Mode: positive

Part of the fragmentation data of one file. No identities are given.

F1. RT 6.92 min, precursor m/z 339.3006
s (> 30 %): m/z 339.301

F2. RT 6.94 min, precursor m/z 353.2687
s (> 30 %): m/z 353.269

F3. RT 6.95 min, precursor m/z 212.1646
s (> 30 %): m/z 212.165

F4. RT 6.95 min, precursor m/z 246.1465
s (> 30 %): m/z 246.147
m (5–30 %): m/z 245.139

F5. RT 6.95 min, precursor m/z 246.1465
s (> 30 %): m/z 246.147
w (≤ 5 %): m/z 65.912 / 108.890 / 152.870

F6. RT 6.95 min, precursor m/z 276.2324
s (> 30 %): m/z 276.232

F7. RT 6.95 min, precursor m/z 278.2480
s (> 30 %): m/z 278.248

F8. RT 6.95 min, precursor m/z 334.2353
s (> 30 %): m/z 334.235

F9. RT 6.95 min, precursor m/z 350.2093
s (> 30 %): m/z 350.209

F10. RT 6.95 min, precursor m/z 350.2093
s (> 30 %): m/z 262.121
m (5–30 %): m/z 223.095 / 185.191 / 204.993

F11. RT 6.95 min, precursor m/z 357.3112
s (> 30 %): m/z 357.311

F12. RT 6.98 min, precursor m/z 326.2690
s (> 30 %): m/z 326.269
